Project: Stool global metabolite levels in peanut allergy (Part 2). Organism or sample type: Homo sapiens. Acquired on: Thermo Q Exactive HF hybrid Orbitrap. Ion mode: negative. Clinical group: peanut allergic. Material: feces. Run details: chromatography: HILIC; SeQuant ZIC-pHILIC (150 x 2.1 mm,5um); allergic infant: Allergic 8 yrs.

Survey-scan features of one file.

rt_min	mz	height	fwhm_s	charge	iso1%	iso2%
8.77	219.0983	2.2e5	31	1	9	-
8.77	281.1505	1.8e5	12	-	-	-
8.77	240.0875	1.7e5	14	1	14	-
8.77	185.0451	1.4e5	27	-	-	-
8.77	437.1665	1.4e5	12	1	16	-
8.77	201.0878	9.1e4	22	-	-	-
8.77	153.0385	7.5e4	16	-	-	-
8.77	146.0455	7.4e4	6	-	-	-
8.77	197.0814	5.9e4	19	-	-	-
8.77	307.0858	5.8e4	9	-	-	-
8.77	179.5558	4.8e4	14	-	-	-
8.77	784.1492	4.8e4	9	-	-	-
8.77	98.0238	4.7e4	17	-	-	-
8.77	194.0749	4.5e4	17	-	-	-
8.80	232.0823	1.7e5	18	-	-	-
8.80	115.0756	1.4e5	18	-	-	-
8.80	174.0768	1.4e5	12	-	-	-
8.80	199.0608	7.8e4	15	-	-	-
8.80	115.0393	6.2e4	30	-	-	-
8.83	150.0416	2.8e5	15	-	-	-
8.83	164.0712	1.1e5	98	-	-	-
8.83	132.0660	6.9e4	17	-	-	-
8.83	150.0555	5.9e4	8	-	-	-
8.85	119.0341	3.0e5	51	-	-	-
8.85	128.3952	1.0e5	14	3	22	-
8.85	96.9687	8.6e4	38	-	-	-
8.85	269.1144	7.0e4	19	-	-	-
8.85	145.0501	5.7e4	15	-	-	-
8.85	363.1196	5.4e4	14	-	-	-
8.85	116.0346	4.9e4	12	-	-	-
8.88	133.0499	1.4e5	14	-	-	-
8.88	193.0972	1.2e5	19	2	25	-
8.88	387.2028	7.4e4	17	-	-	-
8.90	220.0822	1.8e5	56	1	10	-
8.90	251.0674	1.3e5	14	1	11	-
8.93	101.0235	3.2e5	26	-	-	-
8.93	166.0537	1.8e5	18	-	-	-
8.95	231.0871	1.5e5	31	-	-	-
8.95	115.0756	1.4e5	19	-	-	-
8.95	293.1506	1.2e5	15	-	-	-
8.95	91.0390	1.1e5	31	-	-	-
8.98	283.0688	2.2e5	20	1	10	-
8.98	182.0564	9.4e4	12	-	-	-
8.98	214.0718	6.8e4	30	-	-	-
8.98	218.0664	5.5e4	35	-	-	-
8.98	181.0174	4.8e4	13	-	-	-
9.00	116.0932	2.9e5	6	-	-	-
9.00	204.0875	6.9e4	31	-	-	-
9.00	181.0167	6.6e4	8	-	-	-
9.00	174.0403	4.9e4	34	-	-	-
9.03	238.0718	4.3e4	17	-	-	-
9.05	217.1078	3.1e5	14	-	-	-
9.05	163.0607	1.3e5	27	-	-	-
9.05	179.0345	7.8e4	20	-	-	-
9.05	92.0206	4.6e4	28	-	-	-
9.08	116.0487	3.1e5	14	1	7	-
9.08	175.0608	2.0e5	22	-	-	-
9.08	237.0878	1.3e5	33	-	-	-
9.08	129.0550	6.3e4	31	-	-	-
9.08	293.1142	6.0e4	19	-	-	-
9.08	117.0678	5.5e4	10	-	-	-
9.08	192.0587	4.9e4	28	-	-	-
9.08	185.0125	4.7e4	8	-	-	-
9.11	215.0921	2.1e5	30	-	-	-
9.11	110.0238	1.8e5	14	-	-	-
9.11	135.0444	5.6e4	20	-	-	-
9.11	437.1775	5.1e4	19	-	-	-
9.11	297.1567	5.0e4	14	-	-	-
9.11	128.0345	4.9e4	18	-	-	-
9.14	206.0666	2.8e5	14	-	-	-
9.14	172.0245	1.8e5	14	-	-	-
9.14	159.0660	1.4e5	8	-	-	-
9.14	248.0595	1.2e5	14	-	-	-
9.14	242.0666	8.2e4	21	-	-	-
9.14	270.1093	6.8e4	22	-	-	-
9.14	601.2347	6.5e4	19	-	-	-
9.14	142.0503	5.8e4	10	-	-	-
9.14	204.0507	5.3e4	16	-	-	-
9.14	107.0416	5.0e4	14	-	-	-
9.14	230.1028	4.6e4	19	-	-	-
9.14	285.0981	4.5e4	16	-	-	-
9.14	116.3680	4.5e4	10	-	-	-
9.16	131.0343	7.0e4	13	-	-	-
9.16	161.0764	5.3e4	14	-	-	-
9.16	166.9569	4.6e4	49	-	-	-
9.16	294.0844	4.5e4	25	-	-	-
9.16	127.0393	4.4e4	24	-	-	-
9.19	143.1071	1.3e5	27	-	-	-
9.19	259.0722	9.1e4	18	-	-	-
9.19	239.1147	8.6e4	16	-	-	-
9.19	107.5392	8.4e4	8	-	-	-
9.19	185.0813	7.5e4	31	-	-	-
9.19	314.1247	5.4e4	16	-	-	-
9.19	228.0876	5.2e4	19	-	-	-
9.19	258.1821	4.8e4	18	-	-	-
9.19	332.1350	4.8e4	27	-	-	-
9.19	287.1611	4.7e4	11	-	-	-
9.22	149.0449	2.9e5	16	-	-	-
9.22	173.0562	1.9e5	17	-	-	-
9.22	88.0394	1.8e5	19	-	-	-
9.22	131.0454	1.5e5	15	-	-	-
9.22	216.1435	8.6e4	14	-	-	-
9.22	329.1356	8.0e4	18	-	-	-
9.22	155.0014	6.4e4	15	-	-	-
9.22	216.0293	6.2e4	11	-	-	-
9.22	276.1086	6.1e4	21	-	-	-
9.22	228.0987	5.9e4	24	-	-	-
9.22	116.9276	5.6e4	19	-	-	-
9.22	92.0206	4.6e4	24	-	-	-
9.24	282.0844	8.7e4	16	-	-	-
9.27	153.0386	7.3e4	17	-	-	-
9.27	385.1866	5.3e4	16	-	-	-
9.27	290.1243	5.2e4	13	-	-	-
9.27	129.0913	4.7e4	45	-	-	-
9.30	173.0450	3.1e5	16	1	9	-
9.30	398.1303	1.4e5	24	1	14	-
9.30	203.0670	1.3e5	19	-	-	-
9.30	121.0286	1.0e5	38	-	-	-
9.30	219.0507	9.0e4	27	-	-	-
9.30	129.0605	9.0e4	19	-	-	-
9.30	277.0863	8.4e4	14	-	-	-
9.30	504.2202	7.9e4	23	1	15	-
9.30	373.1866	7.8e4	16	-	-	-
9.30	453.1725	7.5e4	16	-	-	-
9.30	258.1094	7.2e4	29	-	-	-
9.30	307.0857	6.2e4	16	-	-	-
9.30	311.0885	5.8e4	14	-	-	-
9.30	186.0891	5.5e4	9	-	-	-
9.30	122.0238	4.8e4	49	-	-	-
9.30	333.1455	4.7e4	18	-	-	-
9.30	194.0748	4.6e4	18	-	-	-
9.32	114.0769	2.1e5	8	-	-	-
9.32	323.1612	2.1e5	19	1	18	-
9.32	125.0350	1.2e5	26	-	-	-
9.32	101.0235	1.1e5	8	-	-	-
9.32	96.9687	1.1e5	47	-	-	-
9.32	269.1507	9.0e4	16	-	-	-
9.32	91.0389	7.8e4	8	-	-	-
9.32	259.1188	7.2e4	40	-	-	-
9.32	131.0342	6.5e4	9	-	-	-
9.32	272.0777	4.9e4	24	-	-	-
9.32	202.0175	4.7e4	17	-	-	-
9.32	269.0416	4.6e4	16	-	-	-
9.32	401.1666	4.4e4	20	-	-	-
9.35	115.0756	2.5e5	27	-	-	-
9.35	87.0076	1.6e5	29	-	-	-
9.35	148.0432	1.1e5	47	-	-	-
9.35	159.1016	1.1e5	14	-	-	-
9.35	184.0608	7.7e4	32	-	-	-
9.35	129.0550	7.3e4	29	-	-	-
9.35	216.0331	5.4e4	19	-	-	-
9.37	275.0773	2.2e5	24	1	15	-
9.37	120.0691	1.5e5	18	-	-	-
9.37	180.0772	9.2e4	9	-	-	-
9.37	197.0563	7.6e4	21	-	-	-
9.37	213.0769	7.2e4	14	-	-	-
9.37	132.0659	6.4e4	14	-	-	-
9.37	186.0766	6.1e4	16	-	-	-
9.40	159.0299	1.1e5	11	-	-	-
9.40	146.0816	4.9e4	11	-	-	-
9.43	166.0537	1.9e5	24	-	-	-
9.43	281.0877	1.5e5	43	-	-	-
9.43	128.0710	1.4e5	23	-	-	-
9.43	243.0872	1.1e5	14	-	-	-
9.43	222.0767	1.1e5	14	-	-	-
9.43	91.0390	1.0e5	21	-	-	-
9.43	216.0986	1.0e5	14	-	-	-
9.43	224.0924	9.5e4	18	-	-	-
9.43	314.0729	7.9e4	21	-	-	-
9.43	154.0140	7.3e4	18	-	-	-
9.43	170.9962	5.8e4	7	-	-	-
9.43	230.1033	5.4e4	32	-	-	-
9.43	115.0391	5.0e4	21	-	-	-
9.45	114.0328	2.6e5	10	-	-	-
9.45	203.0921	1.3e5	11	-	-	-
9.45	177.0765	1.1e5	13	-	-	-
9.45	87.0077	8.3e4	21	-	-	-
9.45	131.0899	6.5e4	21	-	-	-
9.45	346.1618	5.7e4	21	-	-	-
9.45	135.0444	5.0e4	27	-	-	-
9.45	202.0830	4.8e4	21	-	-	-
9.45	288.1090	4.5e4	18	-	-	-
9.48	187.1084	2.5e5	15	-	-	-
9.48	160.0610	1.4e5	16	-	-	-
9.48	171.0770	1.2e5	56	-	-	-
9.48	168.0773	9.1e4	13	-	-	-
9.48	176.0561	6.3e4	16	-	-	-
9.48	309.1461	5.9e4	11	-	-	-
9.48	311.1363	5.6e4	13	-	-	-
9.48	121.0332	5.6e4	11	-	-	-
9.48	277.0929	5.2e4	42	-	-	-
9.48	122.0848	4.4e4	15	-	-	-
9.51	257.0779	3.3e5	13	1	11	-
9.51	190.0717	2.0e5	16	-	-	-
9.51	205.0825	1.8e5	15	-	-	-
9.51	114.0336	1.5e5	13	-	-	-
9.51	295.1035	1.3e5	39	-	-	-
9.51	237.0613	1.2e5	19	-	-	-
9.51	101.0234	1.2e5	15	-	-	-
9.51	199.0278	8.0e4	13	-	-	-
9.51	250.0929	6.9e4	13	-	-	-
9.51	156.0773	6.7e4	13	-	-	-
9.51	170.9964	6.1e4	11	-	-	-
9.51	116.0937	5.8e4	16	-	-	-
9.51	255.0874	5.1e4	24	-	-	-
9.51	257.1027	4.8e4	8	-	-	-
9.51	385.1731	4.4e4	11	-	-	-
9.51	96.9765	4.4e4	10	-	-	-
9.54	259.0824	3.2e5	16	1	11	-
9.54	180.1103	2.1e5	11	-	-	-
9.54	180.0235	1.8e5	13	-	-	-
9.54	306.1194	1.5e5	16	-	-	-
9.54	293.0878	1.4e5	23	-	-	-
9.54	341.1829	1.1e5	13	-	-	-
9.54	226.1082	1.0e5	28	-	-	-
9.54	246.1094	8.7e4	18	-	-	-
9.54	383.1224	7.6e4	11	-	-	-
9.54	217.1189	7.2e4	15	-	-	-
9.54	270.0980	6.7e4	16	-	-	-
9.54	95.9792	6.6e4	66	-	-	-
9.54	260.1138	5.9e4	49	-	-	-
9.54	301.1038	5.5e4	26	-	-	-
9.54	117.0549	5.4e4	16	-	-	-
9.54	193.0349	4.7e4	21	-	-	-
9.54	175.0245	4.5e4	21	-	-	-
9.54	401.1573	4.5e4	13	-	-	-
9.54	210.0881	4.5e4	16	-	-	-
9.54	235.0457	4.5e4	16	-	-	-
9.56	131.0707	1.1e5	39	-	-	-
9.56	243.0560	1.1e5	11	-	-	-
9.56	200.0672	9.0e4	15	-	-	-
9.56	131.0898	7.6e4	14	-	-	-
9.56	316.1151	7.4e4	13	-	-	-
9.56	210.0768	6.3e4	21	-	-	-
9.56	216.0510	6.0e4	16	-	-	-
9.56	102.0551	5.4e4	18	-	-	-
9.56	163.0395	5.0e4	16	-	-	-
9.59	216.1238	2.8e5	15	-	-	-
9.59	180.0222	2.3e5	11	-	-	-
9.59	180.1086	1.4e5	14	-	-	-
9.59	267.1348	1.3e5	13	-	-	-
9.59	125.0349	1.3e5	11	-	-	-
9.59	143.1071	1.2e5	22	-	-	-
9.59	257.1140	1.1e5	15	-	-	-
9.59	288.0659	1.1e5	18	-	-	-
9.59	131.0343	9.5e4	16	-	-	-
9.59	113.0236	7.3e4	34	-	-	-
9.59	265.1058	6.2e4	11	-	-	-
9.59	332.1465	5.5e4	19	-	-	-
9.59	373.1729	5.4e4	21	-	-	-
9.59	176.0924	4.6e4	6	-	-	-
9.62	252.0804	1.0e5	30	-	-	-
9.62	121.0288	9.7e4	24	-	-	-
9.62	243.1910	8.4e4	15	-	-	-
9.62	246.0438	8.4e4	18	-	-	-
9.62	161.0451	8.3e4	13	-	-	-
9.62	212.0561	8.2e4	21	-	-	-
9.62	256.0826	6.6e4	31	-	-	-
9.62	226.0717	5.9e4	18	-	-	-
9.62	158.0817	4.7e4	13	-	-	-
9.62	176.0712	4.7e4	23	-	-	-
9.62	335.1467	4.5e4	13	-	-	-
9.62	181.0632	4.3e4	18	-	-	-
9.62	90.0268	4.3e4	42	-	-	-
9.64	217.1078	1.9e5	13	-	-	-
9.64	167.0586	1.4e5	7	1	17	-
9.64	223.0824	1.4e5	24	-	-	-
9.64	419.1057	7.4e4	15	-	-	-
9.64	211.0606	5.3e4	13	-	-	-
9.64	315.2037	5.2e4	37	-	-	-
9.64	115.0391	5.0e4	39	-	-	-
9.64	189.0764	4.5e4	24	-	-	-
9.67	239.1033	1.0e5	15	-	-	-
9.67	108.0494	8.4e4	10	-	-	-
9.67	122.0240	8.0e4	23	-	-	-
9.67	308.0986	7.6e4	11	-	-	-
9.67	162.0766	5.8e4	10	-	-	-
9.67	303.0721	4.9e4	27	-	-	-
9.67	336.0462	4.6e4	15	-	-	-
9.70	347.0843	1.4e5	11	-	-	-
9.70	187.0606	9.0e4	21	-	-	-
9.70	230.0163	7.0e4	18	-	-	-
9.70	157.0862	6.3e4	10	-	-	-
9.70	153.0298	6.0e4	13	-	-	-
9.70	80.0106	6.0e4	73	-	-	-
9.73	182.0314	2.7e5	16	-	-	-
9.73	217.0462	2.6e5	19	1	9	-
9.73	224.0673	2.1e5	15	-	-	-
9.73	255.0987	1.6e5	15	-	-	-
9.73	196.0722	1.1e5	16	-	-	-
9.73	387.1410	6.5e4	19	-	-	-
9.73	165.0052	6.1e4	13	-	-	-
9.73	385.0744	5.3e4	13	-	-	-
9.73	128.0347	5.0e4	39	-	-	-
9.73	178.0869	4.5e4	24	-	-	-
9.75	189.0025	2.7e5	15	-	-	-
9.75	168.0177	2.6e5	14	-	-	-
9.75	113.0234	9.1e4	16	-	-	-
9.75	357.0314	7.7e4	13	-	-	-
9.75	244.0826	5.8e4	56	-	-	-
9.75	129.0914	4.4e4	10	-	-	-
9.78	166.9811	3.1e5	15	-	-	-
9.78	213.0765	1.6e5	13	-	-	-
9.78	251.0032	1.6e5	13	-	-	-
9.78	178.0432	1.5e5	19	-	-	-
9.78	119.0342	1.1e5	24	-	-	-
9.78	276.1088	1.0e5	40	-	-	-
9.78	227.0557	9.7e4	27	-	-	-
9.78	100.0395	8.3e4	27	-	-	-
9.78	142.0504	6.2e4	19	-	-	-
9.78	388.1105	5.2e4	19	-	-	-
9.78	299.0884	5.1e4	18	-	-	-
9.78	122.0240	4.9e4	11	-	-	-
9.78	327.1671	4.6e4	13	-	-	-
9.81	161.0564	1.7e5	13	-	-	-
9.81	345.0685	1.7e5	14	1	14	-
9.81	159.0293	1.4e5	18	-	-	-
9.81	271.1300	1.2e5	14	-	-	-
9.81	243.0984	1.1e5	19	-	-	-
9.81	118.0500	1.1e5	13	-	-	-
9.81	85.0283	9.9e4	37	-	-	-
9.81	274.0933	8.2e4	22	-	-	-
9.81	236.0773	7.5e4	16	-	-	-
9.81	315.1813	4.5e4	26	-	-	-
9.83	166.9826	1.7e5	22	-	-	-
9.83	398.1302	1.3e5	11	-	-	-
9.83	171.0658	9.3e4	27	-	-	-
9.83	321.1679	7.6e4	21	-	-	-
9.83	115.0394	6.2e4	14	-	-	-
9.83	87.0077	6.2e4	22	-	-	-
9.83	183.0152	4.5e4	22	-	-	-
9.86	258.1822	1.1e5	21	-	-	-
9.86	399.1508	9.9e4	37	-	-	-
9.86	121.0287	9.7e4	11	-	-	-
9.86	157.0865	8.1e4	22	-	-	-
9.86	261.0915	7.6e4	16	-	-	-
9.86	216.0986	7.2e4	13	-	-	-
9.86	116.9277	6.7e4	23	-	-	-
9.86	158.0453	6.5e4	14	-	-	-
9.86	333.0687	5.6e4	11	-	-	-
9.86	239.0558	5.0e4	19	-	-	-
9.86	147.0294	4.9e4	14	-	-	-
9.86	166.0130	4.6e4	14	-	-	-
9.89	101.0235	1.8e5	37	-	-	-
9.89	118.0503	7.7e4	8	-	-	-
9.89	386.1302	7.6e4	13	-	-	-
9.89	229.1191	7.3e4	16	-	-	-
9.89	412.1461	6.0e4	13	-	-	-
9.91	257.0666	3.2e5	16	1	12	-
9.91	128.0709	1.4e5	13	-	-	-
9.91	316.1512	1.1e5	37	1	17	-
9.91	400.1460	5.9e4	26	-	-	-
9.91	169.0500	4.7e4	13	-	-	-
9.94	201.0765	2.8e5	13	1	7	-
9.94	193.0713	2.5e5	13	-	-	-
9.94	209.0452	2.3e5	14	1	9	-
9.94	246.0982	2.2e5	18	1	10	-
9.94	231.0985	1.1e5	18	-	-	-
9.94	85.0285	9.7e4	43	-	-	-
9.94	258.0983	9.2e4	19	-	-	-
9.94	203.0921	7.4e4	14	-	-	-
9.94	129.0551	6.2e4	17	-	-	-
9.94	157.0500	4.9e4	11	-	-	-
9.94	370.1351	4.5e4	11	-	-	-
9.96	99.0441	3.0e5	14	-	-	-
9.96	135.0293	3.0e5	11	-	-	-
9.96	229.0715	1.6e5	14	-	-	-
9.96	292.1038	1.6e5	21	-	-	-
9.96	113.0236	9.4e4	26	-	-	-
9.96	157.0866	6.3e4	16	-	-	-
9.96	188.0560	6.3e4	14	-	-	-
9.96	294.9916	5.6e4	16	-	-	-
9.96	233.1028	5.4e4	24	-	-	-
9.96	228.0874	4.8e4	18	-	-	-
9.96	304.1016	4.6e4	13	-	-	-
9.99	174.0767	2.5e5	18	1	6	-
9.99	224.0561	1.6e5	13	-	-	-
9.99	200.0673	1.4e5	13	-	-	-
9.99	326.0992	9.1e4	16	-	-	-
9.99	131.0343	9.1e4	35	-	-	-
9.99	121.0287	8.4e4	16	-	-	-
9.99	302.1358	7.5e4	52	-	-	-
9.99	180.0591	7.0e4	14	-	-	-
9.99	247.0644	6.6e4	13	-	-	-
10.02	239.0771	1.8e5	21	-	-	-
10.02	145.0612	1.1e5	15	-	-	-
10.02	289.1406	8.6e4	18	-	-	-
10.02	298.1296	7.5e4	13	-	-	-
10.02	123.9013	6.9e4	10	-	-	-
10.02	273.1093	6.7e4	23	-	-	-
10.02	266.0783	5.1e4	18	-	-	-
10.02	204.0508	5.1e4	16	-	-	-
10.04	188.0924	2.0e5	11	-	-	-
10.04	116.9278	7.9e4	11	-	-	-
10.04	271.0935	7.2e4	23	-	-	-
10.04	88.0393	5.9e4	62	-	-	-
10.04	227.0672	5.4e4	22	-	-	-
10.07	144.1025	1.3e5	7	-	-	-
10.07	243.1350	7.8e4	15	-	-	-
10.07	202.0830	7.2e4	16	-	-	-
